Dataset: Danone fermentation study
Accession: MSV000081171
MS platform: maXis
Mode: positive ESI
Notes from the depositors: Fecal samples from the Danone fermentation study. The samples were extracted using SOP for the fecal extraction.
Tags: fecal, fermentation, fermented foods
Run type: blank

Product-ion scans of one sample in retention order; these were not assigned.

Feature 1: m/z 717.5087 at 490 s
| m/z | rel. int. |
|---|---|
| 117.0927 | 999 |
| 175.1328 | 658 |
| 186.1258 | 495 |
| 233.1732 | 426 |
| 215.1458 | 314 |
| 291.2192 | 250 |
| 81.0310 | 232 |
| 302.2105 | 172 |
| 159.1347 | 160 |
| 87.0454 | 157 |

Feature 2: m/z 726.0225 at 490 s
| m/z | rel. int. |
|---|---|
| 175.1284 | 999 |
| 726.0299 | 924 |
| 117.0922 | 867 |
| 723.6088 | 562 |
| 233.1793 | 500 |
| 244.1508 | 477 |
| 337.1046 | 368 |
| 195.1473 | 321 |
| 87.0428 | 304 |
| 99.0812 | 304 |

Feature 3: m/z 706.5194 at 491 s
| m/z | rel. int. |
|---|---|
| 117.0889 | 999 |
| 175.1331 | 587 |
| 365.1364 | 587 |
| 233.1779 | 219 |
| 99.0818 | 183 |
| 407.3070 | 176 |
| 291.2146 | 135 |
| 366.1383 | 128 |
| 456.1955 | 96 |
| 162.1140 | 94 |

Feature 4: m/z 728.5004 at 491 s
| m/z | rel. int. |
|---|---|
| 728.4994 | 999 |
| 726.0183 | 241 |
| 117.0930 | 99 |
| 726.5282 | 84 |
| 215.1466 | 72 |
| 175.1347 | 46 |
| 273.1867 | 39 |
| 118.0956 | 34 |
| 101.0945 | 32 |
| 186.1278 | 28 |

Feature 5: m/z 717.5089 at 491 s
| m/z | rel. int. |
|---|---|
| 117.0920 | 999 |
| 175.1339 | 404 |
| 215.1474 | 360 |
| 273.1830 | 224 |
| 302.2132 | 169 |
| 81.0318 | 152 |
| 87.0463 | 130 |
| 186.1218 | 126 |
| 233.1708 | 122 |
| 244.1562 | 119 |

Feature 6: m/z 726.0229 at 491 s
| m/z | rel. int. |
|---|---|
| 726.0291 | 999 |
| 117.0906 | 600 |
| 175.1331 | 436 |
| 215.1456 | 289 |
| 233.1721 | 286 |
| 723.6157 | 190 |
| 87.0435 | 178 |
| 291.2233 | 175 |
| 302.2184 | 173 |
| 81.0302 | 170 |

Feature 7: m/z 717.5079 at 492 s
| m/z | rel. int. |
|---|---|
| 117.0908 | 999 |
| 175.1319 | 629 |
| 273.1852 | 423 |
| 186.1262 | 418 |
| 233.1737 | 354 |
| 81.0306 | 256 |
| 99.0798 | 194 |
| 118.0951 | 194 |
| 215.1482 | 180 |
| 302.2050 | 135 |

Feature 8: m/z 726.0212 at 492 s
| m/z | rel. int. |
|---|---|
| 726.0217 | 999 |
| 117.0893 | 563 |
| 233.1740 | 559 |
| 175.1317 | 527 |
| 186.1259 | 471 |
| 108.0907 | 296 |
| 215.1448 | 260 |
| 204.1538 | 228 |
| 389.2491 | 220 |
| 115.0792 | 212 |

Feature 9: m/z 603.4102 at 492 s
| m/z | rel. int. |
|---|---|
| 603.4062 | 999 |
| 592.4581 | 101 |
| 365.1301 | 95 |
| 175.1355 | 93 |
| 243.8582 | 86 |
| 157.1068 | 78 |
| 200.1271 | 67 |
| 383.1130 | 59 |
| 600.5862 | 59 |
| 423.9671 | 57 |

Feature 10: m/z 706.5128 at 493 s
| m/z | rel. int. |
|---|---|
| 117.0920 | 999 |
| 365.1362 | 747 |
| 175.1321 | 642 |
| 233.1763 | 576 |
| 204.1542 | 265 |
| 366.1436 | 245 |
| 99.0789 | 208 |
| 703.6325 | 194 |
| 425.3079 | 158 |
| 115.0727 | 153 |

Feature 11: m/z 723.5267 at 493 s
| m/z | rel. int. |
|---|---|
| 721.5832 | 999 |
| 117.0896 | 650 |
| 233.1751 | 394 |
| 175.1362 | 280 |
| 244.1678 | 252 |
| 720.4516 | 215 |
| 720.9479 | 215 |
| 407.2964 | 203 |
| 87.0449 | 195 |
| 186.1189 | 187 |

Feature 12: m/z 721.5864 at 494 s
| m/z | rel. int. |
|---|---|
| 721.5883 | 999 |
| 233.1758 | 511 |
| 186.1232 | 441 |
| 117.0896 | 336 |
| 244.1678 | 293 |
| 302.2111 | 272 |
| 175.1278 | 262 |
| 115.0745 | 249 |
| 719.4961 | 222 |
| 425.3163 | 198 |

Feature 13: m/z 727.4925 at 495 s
| m/z | rel. int. |
|---|---|
| 727.4869 | 999 |
| 175.1307 | 580 |
| 117.0888 | 431 |
| 215.1469 | 274 |
| 725.4994 | 270 |
| 718.0045 | 245 |
| 724.6095 | 245 |
| 186.1252 | 224 |
| 313.1987 | 191 |
| 255.1662 | 187 |

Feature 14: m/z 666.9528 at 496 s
| m/z | rel. int. |
|---|---|
| 666.9600 | 999 |
| 87.0438 | 932 |
| 145.0850 | 366 |
| 203.1286 | 311 |
| 647.4489 | 274 |
| 247.2036 | 256 |
| 664.4402 | 256 |
| 229.1456 | 250 |
| 531.3447 | 250 |
| 365.9814 | 219 |

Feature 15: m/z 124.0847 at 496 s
| m/z | rel. int. |
|---|---|
| 124.0871 | 999 |
| 123.0918 | 139 |
| 123.0492 | 40 |

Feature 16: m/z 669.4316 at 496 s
| m/z | rel. int. |
|---|---|
| 669.4344 | 999 |
| 666.9557 | 233 |
| 667.4510 | 188 |
| 87.0434 | 156 |
| 203.1266 | 77 |
| 229.1440 | 50 |
| 258.1617 | 45 |
| 81.0305 | 44 |
| 101.0953 | 35 |
| 337.1046 | 33 |

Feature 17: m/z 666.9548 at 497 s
| m/z | rel. int. |
|---|---|
| 87.0435 | 999 |
| 666.9500 | 693 |
| 229.1474 | 251 |
| 200.1205 | 177 |
| 316.7068 | 120 |
| 233.1754 | 106 |
| 646.4144 | 104 |
| 261.1644 | 99 |
| 399.2329 | 97 |
| 475.2969 | 90 |

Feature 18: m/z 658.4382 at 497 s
| m/z | rel. int. |
|---|---|
| 87.0437 | 999 |
| 200.1192 | 258 |
| 88.0481 | 222 |
| 203.1300 | 222 |
| 229.1463 | 161 |
| 341.1888 | 146 |
| 175.1375 | 137 |
| 117.0895 | 125 |
| 499.3326 | 121 |
| 195.1520 | 106 |

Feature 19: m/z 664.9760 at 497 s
| m/z | rel. int. |
|---|---|
| 87.0435 | 999 |
| 203.1275 | 261 |
| 663.4719 | 163 |
| 287.1879 | 133 |
| 338.1046 | 119 |
| 200.1207 | 117 |
| 233.1742 | 103 |
| 371.2569 | 96 |
| 145.0833 | 93 |
| 241.1032 | 91 |

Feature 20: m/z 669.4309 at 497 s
| m/z | rel. int. |
|---|---|
| 669.4330 | 999 |
| 666.9576 | 243 |
| 87.0444 | 215 |
| 667.4516 | 180 |
| 258.1634 | 52 |
| 203.1273 | 51 |
| 200.1239 | 50 |
| 81.0307 | 40 |
| 345.2303 | 36 |
| 646.4372 | 29 |

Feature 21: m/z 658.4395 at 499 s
| m/z | rel. int. |
|---|---|
| 87.0442 | 999 |
| 203.1218 | 171 |
| 200.1212 | 163 |
| 81.0308 | 148 |
| 200.0800 | 107 |
| 656.5184 | 107 |
| 534.3401 | 99 |
| 233.1525 | 87 |
| 101.0993 | 84 |
| 145.0828 | 84 |

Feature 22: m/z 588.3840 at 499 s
| m/z | rel. int. |
|---|---|
| 588.3834 | 999 |
| 585.9059 | 158 |
| 311.1829 | 92 |
| 327.3415 | 80 |
| 157.1298 | 78 |
| 322.2324 | 73 |
| 549.3840 | 70 |
| 235.1600 | 66 |
| 585.4576 | 66 |
| 158.9641 | 63 |

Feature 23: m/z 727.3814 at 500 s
| m/z | rel. int. |
|---|---|
| 337.1044 | 999 |
| 338.1060 | 226 |
| 117.0896 | 225 |
| 108.0840 | 183 |
| 233.1726 | 129 |
| 273.1855 | 117 |
| 118.0924 | 105 |
| 175.1343 | 105 |
| 137.1060 | 96 |
| 514.3746 | 77 |

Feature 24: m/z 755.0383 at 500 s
| m/z | rel. int. |
|---|---|
| 755.0370 | 999 |
| 175.1310 | 576 |
| 365.1375 | 478 |
| 752.5707 | 401 |
| 117.0928 | 343 |
| 186.1261 | 270 |
| 233.1823 | 230 |
| 273.1914 | 222 |
| 331.2262 | 179 |
| 753.5024 | 164 |

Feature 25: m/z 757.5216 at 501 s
| m/z | rel. int. |
|---|---|
| 757.5196 | 999 |
| 755.0455 | 181 |
| 755.5394 | 136 |
| 117.0897 | 56 |
| 175.1326 | 43 |
| 244.1640 | 43 |
| 365.1333 | 33 |
| 747.5507 | 31 |
| 273.1888 | 27 |
| 337.1144 | 23 |

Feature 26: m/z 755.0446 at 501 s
| m/z | rel. int. |
|---|---|
| 755.0469 | 999 |
| 117.0905 | 612 |
| 233.1738 | 337 |
| 365.1365 | 281 |
| 175.1328 | 275 |
| 302.7125 | 216 |
| 255.1575 | 195 |
| 747.5419 | 182 |
| 244.1670 | 173 |
| 273.2004 | 173 |

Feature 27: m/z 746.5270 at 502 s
| m/z | rel. int. |
|---|---|
| 117.0916 | 999 |
| 175.1323 | 475 |
| 215.1479 | 408 |
| 744.8445 | 393 |
| 186.1217 | 321 |
| 233.1733 | 220 |
| 81.0307 | 193 |
| 291.2174 | 180 |
| 744.4918 | 175 |
| 115.0738 | 150 |

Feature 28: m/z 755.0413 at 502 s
| m/z | rel. int. |
|---|---|
| 755.0377 | 999 |
| 365.1318 | 408 |
| 117.0936 | 340 |
| 175.1357 | 173 |
| 328.7501 | 140 |
| 429.2883 | 130 |
| 233.1718 | 116 |
| 752.5659 | 116 |
| 337.1047 | 108 |
| 661.4851 | 105 |

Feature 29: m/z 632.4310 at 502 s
| m/z | rel. int. |
|---|---|
| 632.4332 | 999 |
| 157.1214 | 205 |
| 630.4652 | 177 |
| 99.0794 | 164 |
| 629.9562 | 147 |
| 411.2763 | 110 |
| 206.1362 | 99 |
| 87.0436 | 91 |
| 621.9380 | 89 |
| 371.2475 | 87 |

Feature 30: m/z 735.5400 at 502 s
| m/z | rel. int. |
|---|---|
| 175.1342 | 999 |
| 117.0904 | 972 |
| 233.1724 | 628 |
| 204.1519 | 349 |
| 146.1080 | 181 |
| 115.0760 | 178 |
| 349.2587 | 173 |
| 267.1759 | 169 |
| 291.2205 | 166 |
| 447.2996 | 161 |

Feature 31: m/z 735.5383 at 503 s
| m/z | rel. int. |
|---|---|
| 117.0907 | 999 |
| 175.1286 | 630 |
| 233.1759 | 520 |
| 733.5431 | 268 |
| 407.3008 | 221 |
| 146.1154 | 213 |
| 262.1976 | 213 |
| 525.3506 | 186 |
| 157.1209 | 181 |
| 99.0799 | 179 |

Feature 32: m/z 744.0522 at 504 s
| m/z | rel. int. |
|---|---|
| 117.0904 | 999 |
| 175.1322 | 588 |
| 186.1244 | 537 |
| 244.1688 | 493 |
| 233.1760 | 295 |
| 215.1423 | 285 |
| 99.0792 | 259 |
| 742.5067 | 203 |
| 467.3103 | 194 |
| 115.0744 | 169 |

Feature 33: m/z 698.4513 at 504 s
| m/z | rel. int. |
|---|---|
| 698.4500 | 999 |
| 695.9755 | 355 |
| 87.0449 | 245 |
| 696.4857 | 198 |
| 203.1275 | 84 |
| 200.1211 | 78 |
| 337.1031 | 67 |
| 365.1464 | 64 |
| 229.1419 | 60 |
| 291.2191 | 57 |

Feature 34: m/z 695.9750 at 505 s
| m/z | rel. int. |
|---|---|
| 695.9776 | 999 |
| 87.0425 | 927 |
| 258.1662 | 287 |
| 621.9424 | 255 |
| 190.9039 | 251 |
| 675.9599 | 242 |
| 81.0331 | 237 |
| 675.4470 | 211 |
| 692.4698 | 211 |
| 200.1196 | 188 |

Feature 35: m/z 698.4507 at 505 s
| m/z | rel. int. |
|---|---|
| 698.4550 | 999 |
| 695.9739 | 390 |
| 87.0432 | 287 |
| 696.4742 | 154 |
| 200.1226 | 53 |
| 203.1288 | 51 |
| 258.1594 | 37 |
| 337.1017 | 33 |
| 81.0320 | 31 |
| 117.0902 | 29 |

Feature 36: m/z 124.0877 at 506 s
| m/z | rel. int. |
|---|---|
| 124.0876 | 999 |
| 83.0561 | 38 |
| 84.0424 | 25 |

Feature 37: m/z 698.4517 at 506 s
| m/z | rel. int. |
|---|---|
| 698.4525 | 999 |
| 695.9716 | 271 |
| 87.0440 | 156 |
| 696.4773 | 156 |
| 200.1213 | 36 |
| 203.1287 | 31 |
| 287.1874 | 26 |
| 117.0936 | 21 |
| 675.4476 | 20 |
| 229.1406 | 20 |

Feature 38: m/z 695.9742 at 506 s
| m/z | rel. int. |
|---|---|
| 695.9750 | 999 |
| 87.0440 | 695 |
| 693.4965 | 199 |
| 229.1427 | 162 |
| 675.4454 | 150 |
| 258.1598 | 142 |
| 675.9504 | 119 |
| 81.0298 | 118 |
| 200.1210 | 101 |
| 267.1942 | 87 |

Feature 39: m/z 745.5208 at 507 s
| m/z | rel. int. |
|---|---|
| 745.5107 | 999 |
| 117.0930 | 844 |
| 233.1756 | 525 |
| 175.1316 | 467 |
| 743.5399 | 377 |
| 743.8615 | 373 |
| 101.0953 | 297 |
| 215.1414 | 297 |
| 81.0316 | 290 |
| 291.2126 | 290 |

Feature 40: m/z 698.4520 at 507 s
| m/z | rel. int. |
|---|---|
| 698.4522 | 999 |
| 695.9686 | 261 |
| 87.0440 | 254 |
| 696.4728 | 166 |
| 200.1227 | 69 |
| 229.1427 | 40 |
| 203.1285 | 33 |
| 258.1649 | 32 |
| 675.4638 | 26 |
| 101.0959 | 26 |

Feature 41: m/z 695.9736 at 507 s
| m/z | rel. int. |
|---|---|
| 695.9750 | 999 |
| 87.0439 | 873 |
| 258.1624 | 198 |
| 693.5229 | 191 |
| 229.1449 | 172 |
| 200.1222 | 164 |
| 203.1268 | 145 |
| 313.2011 | 114 |
| 692.4535 | 106 |
| 676.4485 | 102 |

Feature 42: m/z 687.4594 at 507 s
| m/z | rel. int. |
|---|---|
| 87.0433 | 999 |
| 203.1286 | 239 |
| 229.1450 | 220 |
| 200.1239 | 194 |
| 261.1642 | 117 |
| 319.2182 | 113 |
| 145.0842 | 111 |
| 258.1648 | 105 |
| 117.0859 | 98 |
| 684.4352 | 98 |

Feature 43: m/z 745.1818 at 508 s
| m/z | rel. int. |
|---|---|
| 745.1789 | 999 |
| 117.0919 | 262 |
| 743.1989 | 236 |
| 175.1304 | 169 |
| 743.5375 | 155 |
| 87.0436 | 148 |
| 115.0752 | 122 |
| 331.2171 | 116 |
| 247.8281 | 112 |
| 323.9053 | 106 |

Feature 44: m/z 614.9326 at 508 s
| m/z | rel. int. |
|---|---|
| 206.1392 | 999 |
| 611.3931 | 701 |
| 614.9296 | 689 |
| 611.8907 | 490 |
| 337.1013 | 428 |
| 177.1260 | 410 |
| 612.4022 | 329 |
| 389.2764 | 285 |
| 331.2340 | 261 |
| 594.3984 | 261 |

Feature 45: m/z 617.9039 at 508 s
| m/z | rel. int. |
|---|---|
| 617.9103 | 999 |
| 614.9330 | 147 |
| 615.4330 | 145 |
| 615.9402 | 129 |
| 206.1443 | 121 |
| 337.1071 | 116 |
| 157.1184 | 92 |
| 101.0908 | 82 |
| 117.0921 | 76 |
| 594.4012 | 76 |

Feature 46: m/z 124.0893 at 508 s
| m/z | rel. int. |
|---|---|
| 124.0869 | 999 |
| 83.0615 | 144 |
| 82.0677 | 41 |
| 107.0618 | 24 |

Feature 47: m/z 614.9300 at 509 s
| m/z | rel. int. |
|---|---|
| 614.9319 | 999 |
| 206.1435 | 675 |
| 611.3898 | 586 |
| 157.1252 | 558 |
| 611.8737 | 523 |
| 235.1599 | 393 |
| 612.9089 | 351 |
| 99.0815 | 344 |
| 337.1068 | 276 |
| 612.4896 | 269 |

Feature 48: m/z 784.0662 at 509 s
| m/z | rel. int. |
|---|---|
| 784.0654 | 999 |
| 117.0901 | 541 |
| 198.1200 | 443 |
| 215.1532 | 390 |
| 337.0893 | 390 |
| 781.4976 | 376 |
| 621.4321 | 323 |
| 204.1540 | 315 |
| 159.1287 | 270 |
| 443.2838 | 270 |

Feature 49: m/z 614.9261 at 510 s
| m/z | rel. int. |
|---|---|
| 614.9312 | 999 |
| 611.8994 | 819 |
| 611.3694 | 632 |
| 612.9140 | 452 |
| 337.1083 | 418 |
| 264.1800 | 350 |
| 612.4019 | 324 |
| 385.1087 | 316 |
| 203.1296 | 282 |
| 205.0542 | 282 |

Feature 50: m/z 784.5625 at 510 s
| m/z | rel. int. |
|---|---|
| 784.5662 | 999 |
| 87.0424 | 226 |
| 117.0913 | 175 |
| 782.0951 | 172 |
| 337.1095 | 169 |
| 781.5728 | 155 |
| 143.1183 | 152 |
| 773.0723 | 152 |
| 668.1760 | 142 |
| 371.2474 | 138 |

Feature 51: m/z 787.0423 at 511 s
| m/z | rel. int. |
|---|---|
| 787.0425 | 999 |
| 784.5643 | 199 |
| 784.0635 | 189 |
| 785.0651 | 96 |
| 117.0901 | 75 |
| 175.1303 | 52 |
| 186.1236 | 37 |
| 273.1819 | 32 |
| 785.5189 | 31 |
| 337.0976 | 29 |

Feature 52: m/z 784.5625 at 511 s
| m/z | rel. int. |
|---|---|
| 784.5722 | 999 |
| 117.0907 | 943 |
| 175.1327 | 697 |
| 621.4277 | 351 |
| 505.3421 | 307 |
| 244.1695 | 279 |
| 545.3616 | 273 |
| 776.0740 | 234 |
| 215.1139 | 223 |
| 699.9933 | 223 |

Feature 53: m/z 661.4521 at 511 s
| m/z | rel. int. |
|---|---|
| 661.4535 | 999 |
| 658.9797 | 246 |
| 81.0308 | 195 |
| 87.0419 | 179 |
| 157.1200 | 152 |
| 659.4798 | 137 |
| 99.0812 | 134 |
| 117.0925 | 128 |
| 337.1010 | 107 |
| 439.1955 | 107 |

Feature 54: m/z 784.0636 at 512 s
| m/z | rel. int. |
|---|---|
| 784.0671 | 999 |
| 117.0910 | 570 |
| 175.1346 | 330 |
| 233.1697 | 317 |
| 302.2076 | 206 |
| 365.1394 | 182 |
| 81.0309 | 179 |
| 563.3842 | 176 |
| 781.5624 | 160 |
| 735.4821 | 140 |

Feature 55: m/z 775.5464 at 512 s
| m/z | rel. int. |
|---|---|
| 117.0914 | 999 |
| 175.1318 | 521 |
| 215.1445 | 243 |
| 186.1221 | 199 |
| 233.1808 | 165 |
| 273.1952 | 140 |
| 302.2098 | 137 |
| 291.2146 | 133 |
| 244.1674 | 128 |
| 337.1085 | 124 |

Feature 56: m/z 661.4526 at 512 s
| m/z | rel. int. |
|---|---|
| 661.4536 | 999 |
| 658.9637 | 108 |
| 659.4818 | 93 |
| 157.1217 | 84 |
| 235.1620 | 81 |
| 87.0429 | 72 |
| 99.0820 | 65 |
| 206.1394 | 61 |
| 81.0315 | 57 |
| 248.1649 | 56 |

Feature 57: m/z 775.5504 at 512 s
| m/z | rel. int. |
|---|---|
| 117.0898 | 999 |
| 175.1312 | 541 |
| 244.1675 | 509 |
| 215.1475 | 425 |
| 233.1727 | 326 |
| 186.1236 | 319 |
| 273.1883 | 224 |
| 302.2079 | 166 |
| 157.1040 | 120 |
| 115.0725 | 119 |

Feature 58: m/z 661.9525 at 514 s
| m/z | rel. int. |
|---|---|
| 661.9485 | 999 |
| 659.4785 | 276 |
| 658.9725 | 145 |
| 87.0422 | 100 |
| 235.1577 | 100 |
| 157.1195 | 94 |
| 660.4415 | 81 |
| 200.1219 | 71 |
| 659.9706 | 59 |
| 251.0470 | 57 |

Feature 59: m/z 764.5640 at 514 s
| m/z | rel. int. |
|---|---|
| 117.0918 | 999 |
| 175.1363 | 896 |
| 291.2137 | 503 |
| 99.0799 | 331 |
| 233.1710 | 293 |
| 262.1960 | 289 |
| 185.1164 | 231 |
| 762.5360 | 193 |
| 115.0711 | 186 |
| 204.1591 | 186 |

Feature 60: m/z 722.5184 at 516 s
| m/z | rel. int. |
|---|---|
| 87.0442 | 999 |
| 175.1341 | 469 |
| 117.0907 | 403 |
| 203.1283 | 295 |
| 722.5159 | 260 |
| 157.1198 | 252 |
| 108.0847 | 240 |
| 337.1054 | 213 |
| 115.0741 | 170 |
| 233.1714 | 166 |

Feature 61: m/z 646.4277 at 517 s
| m/z | rel. int. |
|---|---|
| 646.4286 | 999 |
| 337.1050 | 654 |
| 643.9543 | 353 |
| 644.4479 | 213 |
| 99.0771 | 162 |
| 206.1420 | 120 |
| 623.4316 | 94 |
| 235.1336 | 82 |
| 117.0920 | 76 |
| 157.1183 | 75 |

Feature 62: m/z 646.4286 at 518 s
| m/z | rel. int. |
|---|---|
| 646.4300 | 999 |
| 643.9486 | 537 |
| 337.1053 | 415 |
| 644.4559 | 261 |
| 157.1215 | 141 |
| 99.0782 | 129 |
| 81.0328 | 83 |
| 235.1584 | 67 |
| 175.1341 | 63 |
| 293.2038 | 58 |

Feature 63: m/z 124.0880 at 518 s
| m/z | rel. int. |
|---|---|
| 124.0867 | 999 |
| 83.0322 | 36 |
| 83.0582 | 19 |

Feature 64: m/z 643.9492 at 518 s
| m/z | rel. int. |
|---|---|
| 643.9516 | 999 |
| 640.4119 | 607 |
| 640.9040 | 399 |
| 641.4436 | 278 |
| 337.1211 | 239 |
| 641.4014 | 232 |
| 99.0798 | 194 |
| 506.1541 | 166 |
| 235.1682 | 160 |
| 501.3304 | 139 |

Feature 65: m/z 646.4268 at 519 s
| m/z | rel. int. |
|---|---|
| 646.4259 | 999 |
| 337.1033 | 290 |
| 644.4470 | 238 |
| 643.9548 | 137 |
| 157.1215 | 76 |
| 99.0799 | 60 |
| 81.0326 | 56 |
| 177.1189 | 47 |
| 264.1806 | 47 |
| 233.1719 | 40 |

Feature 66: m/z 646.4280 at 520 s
| m/z | rel. int. |
|---|---|
| 646.4295 | 999 |
| 337.1018 | 397 |
| 644.4546 | 148 |
| 643.9451 | 140 |
| 99.0817 | 118 |
| 643.4651 | 84 |
| 157.1228 | 73 |
| 643.6151 | 68 |
| 235.1713 | 64 |
| 643.8713 | 56 |

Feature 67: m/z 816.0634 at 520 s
| m/z | rel. int. |
|---|---|
| 816.0638 | 999 |
| 813.0811 | 210 |
| 175.1346 | 140 |
| 117.0899 | 135 |
| 813.5930 | 107 |
| 337.1024 | 104 |
| 115.0735 | 72 |
| 763.5034 | 58 |
| 184.8926 | 57 |
| 737.4991 | 55 |

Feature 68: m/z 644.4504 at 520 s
| m/z | rel. int. |
|---|---|
| 641.4142 | 999 |
| 337.1098 | 802 |
| 642.4819 | 666 |
| 87.0416 | 580 |
| 641.9174 | 567 |
| 640.7417 | 493 |
| 262.8683 | 481 |
| 265.1815 | 469 |
| 499.4015 | 456 |
| 235.1595 | 444 |

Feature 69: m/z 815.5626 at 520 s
| m/z | rel. int. |
|---|---|
| 815.5612 | 999 |
| 813.0881 | 201 |
| 813.5874 | 151 |
| 117.0867 | 54 |
| 215.1432 | 38 |
| 337.1068 | 38 |
| 812.5542 | 34 |
| 371.2411 | 31 |
| 365.1444 | 30 |
| 101.0955 | 27 |

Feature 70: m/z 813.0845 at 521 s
| m/z | rel. int. |
|---|---|
| 117.0890 | 999 |
| 813.0795 | 966 |
| 337.1069 | 493 |
| 313.1944 | 453 |
| 727.9603 | 400 |
| 215.1471 | 386 |
| 311.7144 | 340 |
| 331.2100 | 313 |
| 284.8110 | 300 |
| 175.1327 | 293 |

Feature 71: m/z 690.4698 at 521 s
| m/z | rel. int. |
|---|---|
| 690.4728 | 999 |
| 688.5092 | 114 |
| 687.9974 | 102 |
| 157.1290 | 70 |
| 81.0311 | 65 |
| 687.5292 | 58 |
| 207.1378 | 53 |
| 190.8999 | 52 |
| 337.0909 | 50 |
| 278.9348 | 49 |

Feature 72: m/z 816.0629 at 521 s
| m/z | rel. int. |
|---|---|
| 816.0633 | 999 |
| 813.5881 | 232 |
| 813.0870 | 211 |
| 814.0891 | 177 |
| 814.5435 | 85 |
| 175.1295 | 43 |
| 117.0923 | 37 |
| 215.1501 | 33 |
| 233.1767 | 27 |
| 81.0317 | 27 |

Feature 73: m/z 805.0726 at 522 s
| m/z | rel. int. |
|---|---|
| 117.0907 | 999 |
| 215.1455 | 544 |
| 233.1748 | 442 |
| 186.1238 | 414 |
| 175.1320 | 404 |
| 244.1709 | 248 |
| 186.1033 | 238 |
| 273.1965 | 176 |
| 337.1041 | 156 |
| 118.0955 | 138 |

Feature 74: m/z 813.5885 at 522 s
| m/z | rel. int. |
|---|---|
| 813.5832 | 999 |
| 175.1327 | 687 |
| 337.0986 | 527 |
| 233.1712 | 339 |
| 117.0906 | 301 |
| 810.5903 | 250 |
| 389.2469 | 195 |
| 447.2920 | 195 |
| 291.2211 | 192 |
| 805.0679 | 171 |

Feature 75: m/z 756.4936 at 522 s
| m/z | rel. int. |
|---|---|
| 756.4969 | 999 |
| 754.0134 | 329 |
| 754.5165 | 192 |
| 87.0454 | 175 |
| 337.1087 | 92 |
| 117.0906 | 75 |
| 733.9948 | 54 |
| 733.4833 | 49 |
| 200.1234 | 47 |
| 284.1700 | 40 |

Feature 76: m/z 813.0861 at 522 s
| m/z | rel. int. |
|---|---|
| 813.0925 | 999 |
| 175.1330 | 421 |
| 117.0911 | 318 |
| 233.1732 | 271 |
| 81.0311 | 165 |
| 244.1640 | 155 |
| 804.5670 | 155 |
| 728.4780 | 138 |
| 811.1150 | 138 |
| 476.8441 | 103 |

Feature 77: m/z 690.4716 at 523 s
| m/z | rel. int. |
|---|---|
| 690.4742 | 999 |
| 688.4999 | 114 |
| 687.9973 | 88 |
| 157.1219 | 85 |
| 99.0816 | 48 |
| 526.7198 | 46 |
| 206.1388 | 42 |
| 233.1744 | 37 |
| 293.7038 | 33 |
| 81.0300 | 32 |

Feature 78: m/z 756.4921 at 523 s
| m/z | rel. int. |
|---|---|
| 756.4938 | 999 |
| 754.0126 | 301 |
| 754.5159 | 298 |
| 87.0434 | 184 |
| 337.1030 | 47 |
| 733.4929 | 36 |
| 733.9949 | 34 |
| 704.9706 | 32 |
| 175.1303 | 30 |
| 752.5356 | 29 |

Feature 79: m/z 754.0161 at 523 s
| m/z | rel. int. |
|---|---|
| 754.0206 | 999 |
| 87.0439 | 949 |
| 337.1060 | 633 |
| 751.5391 | 299 |
| 733.4988 | 295 |
| 316.2088 | 155 |
| 215.1374 | 125 |
| 137.1058 | 121 |
| 81.0296 | 115 |
| 734.4996 | 107 |

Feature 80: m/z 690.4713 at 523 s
| m/z | rel. int. |
|---|---|
| 690.4724 | 999 |
| 157.1235 | 137 |
| 687.9960 | 126 |
| 688.4941 | 74 |
| 87.0427 | 73 |
| 117.0883 | 54 |
| 175.1322 | 53 |
| 115.0755 | 44 |
| 190.8986 | 39 |
| 293.1968 | 39 |

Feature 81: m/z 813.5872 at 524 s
| m/z | rel. int. |
|---|---|
| 813.5790 | 999 |
| 117.0924 | 451 |
| 186.1235 | 206 |
| 233.1781 | 192 |
| 273.1867 | 164 |
| 811.6077 | 123 |
| 795.5354 | 119 |
| 496.3647 | 109 |
| 175.1339 | 103 |
| 371.2430 | 103 |

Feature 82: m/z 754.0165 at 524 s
| m/z | rel. int. |
|---|---|
| 754.0177 | 999 |
| 87.0440 | 481 |
| 200.1195 | 174 |
| 203.1247 | 166 |
| 337.1039 | 151 |
| 175.1288 | 105 |
| 229.1457 | 77 |
| 751.5500 | 77 |
| 145.0827 | 76 |
| 190.9085 | 71 |

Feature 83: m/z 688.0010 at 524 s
| m/z | rel. int. |
|---|---|
| 190.9036 | 999 |
| 117.0913 | 509 |
| 87.0451 | 500 |
| 206.1318 | 480 |
| 685.4412 | 480 |
| 99.0782 | 460 |
| 686.4568 | 440 |
| 205.1056 | 400 |
| 274.8546 | 380 |
| 322.7298 | 380 |

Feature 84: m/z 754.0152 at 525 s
| m/z | rel. int. |
|---|---|
| 754.0213 | 999 |
| 87.0443 | 842 |
| 733.4890 | 239 |
| 751.5386 | 196 |
| 733.9934 | 143 |
| 752.0411 | 140 |
| 81.0296 | 130 |
| 203.1262 | 128 |
| 200.1198 | 114 |
| 117.0906 | 108 |

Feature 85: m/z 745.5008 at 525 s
| m/z | rel. int. |
|---|---|
| 87.0434 | 999 |
| 200.1224 | 480 |
| 743.1952 | 252 |
| 157.1030 | 223 |
| 229.1386 | 216 |
| 233.1724 | 205 |
| 175.1338 | 201 |
| 743.5283 | 201 |
| 203.1285 | 176 |
| 99.0801 | 156 |

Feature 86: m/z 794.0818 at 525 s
| m/z | rel. int. |
|---|---|
| 175.1344 | 999 |
| 117.0897 | 649 |
| 233.1787 | 429 |
| 204.1547 | 212 |
| 190.9021 | 126 |
| 523.3858 | 124 |
| 747.5134 | 124 |
| 337.1058 | 122 |
| 115.0730 | 120 |
| 262.2012 | 110 |

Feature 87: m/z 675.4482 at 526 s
| m/z | rel. int. |
|---|---|
| 675.4548 | 999 |
| 365.1371 | 727 |
| 337.1072 | 502 |
| 672.9668 | 200 |
| 157.1212 | 193 |
| 366.1393 | 155 |
| 99.0828 | 139 |
| 175.1326 | 139 |
| 631.3925 | 133 |
| 177.1183 | 121 |

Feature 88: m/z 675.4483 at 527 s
| m/z | rel. int. |
|---|---|
| 675.4493 | 999 |
| 365.1367 | 478 |
| 673.4767 | 295 |
| 672.9781 | 254 |
| 337.1081 | 212 |
| 87.0435 | 126 |
| 99.0815 | 111 |
| 235.1587 | 109 |
| 157.1218 | 108 |
| 206.1390 | 59 |

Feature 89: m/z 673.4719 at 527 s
| m/z | rel. int. |
|---|---|
| 670.4388 | 999 |
| 670.9577 | 935 |
| 365.1279 | 669 |
| 669.9351 | 659 |
| 117.0917 | 606 |
| 337.1078 | 414 |
| 667.6434 | 382 |
| 671.3526 | 372 |
| 671.9574 | 372 |
| 177.1234 | 361 |

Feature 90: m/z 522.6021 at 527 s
| m/z | rel. int. |
|---|---|
| 522.5949 | 999 |
| 101.0741 | 179 |
| 190.9035 | 155 |
| 192.9109 | 125 |
| 191.8931 | 96 |
| 354.9724 | 96 |
| 258.1645 | 91 |
| 168.9297 | 88 |
| 185.0504 | 83 |
| 355.2079 | 80 |

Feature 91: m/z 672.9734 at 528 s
| m/z | rel. int. |
|---|---|
| 669.9322 | 999 |
| 670.4517 | 999 |
| 669.4224 | 935 |
| 672.9718 | 840 |
| 670.9991 | 586 |
| 87.0453 | 447 |
| 117.0902 | 428 |
| 670.4970 | 398 |
| 337.0967 | 393 |
| 371.2363 | 293 |

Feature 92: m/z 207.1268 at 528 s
| m/z | rel. int. |
|---|---|
| 207.1250 | 999 |
| 165.1137 | 668 |
| 124.0877 | 266 |
| 148.0837 | 170 |
| 166.0972 | 110 |
| 83.0610 | 66 |
| 167.0987 | 43 |
| 150.0649 | 34 |
| 150.0555 | 26 |
| 165.0875 | 23 |

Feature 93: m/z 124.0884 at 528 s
| m/z | rel. int. |
|---|---|
| 124.0868 | 999 |
| 84.0465 | 33 |
| 115.9666 | 19 |

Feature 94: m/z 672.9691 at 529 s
| m/z | rel. int. |
|---|---|
| 157.1236 | 999 |
| 670.9430 | 588 |
| 669.9116 | 505 |
| 669.9492 | 494 |
| 669.4350 | 406 |
| 293.2063 | 359 |
| 87.0442 | 333 |
| 337.1031 | 333 |
| 351.2433 | 328 |
| 99.0790 | 302 |

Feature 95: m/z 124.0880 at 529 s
| m/z | rel. int. |
|---|---|
| 124.0865 | 999 |
| 83.0613 | 18 |

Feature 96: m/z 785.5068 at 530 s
| m/z | rel. int. |
|---|---|
| 785.5128 | 999 |
| 783.0374 | 583 |
| 337.1033 | 379 |
| 783.5497 | 281 |
| 229.1386 | 220 |
| 117.0890 | 196 |
| 87.0449 | 192 |
| 679.4670 | 171 |
| 686.8676 | 155 |
| 783.8217 | 147 |

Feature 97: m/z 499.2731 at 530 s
| m/z | rel. int. |
|---|---|
| 499.2742 | 999 |
| 284.8170 | 133 |
| 302.8245 | 107 |
| 162.9065 | 103 |
| 496.5715 | 101 |
| 496.3308 | 93 |
| 497.3930 | 81 |
| 331.9770 | 79 |
| 214.1395 | 75 |
| 408.0682 | 68 |

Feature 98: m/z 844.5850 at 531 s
| m/z | rel. int. |
|---|---|
| 844.5844 | 999 |
| 842.6184 | 225 |
| 365.1407 | 212 |
| 842.1083 | 204 |
| 337.1041 | 162 |
| 841.2424 | 133 |
| 840.9009 | 125 |
| 841.8820 | 90 |
| 756.4887 | 82 |
| 841.5670 | 81 |

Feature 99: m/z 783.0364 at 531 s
| m/z | rel. int. |
|---|---|
| 783.0343 | 999 |
| 87.0444 | 795 |
| 763.0176 | 320 |
| 762.5063 | 295 |
| 337.1064 | 207 |
| 780.5604 | 207 |
| 175.1359 | 204 |
| 781.0482 | 195 |
| 190.9020 | 192 |
| 313.1942 | 185 |

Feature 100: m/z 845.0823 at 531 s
| m/z | rel. int. |
|---|---|
| 845.0898 | 999 |
| 842.6088 | 372 |
| 842.1047 | 179 |
| 337.0999 | 137 |
| 175.1304 | 127 |
| 841.2262 | 95 |
| 841.6116 | 88 |
| 365.1365 | 80 |
| 244.1624 | 63 |
| 842.9340 | 61 |
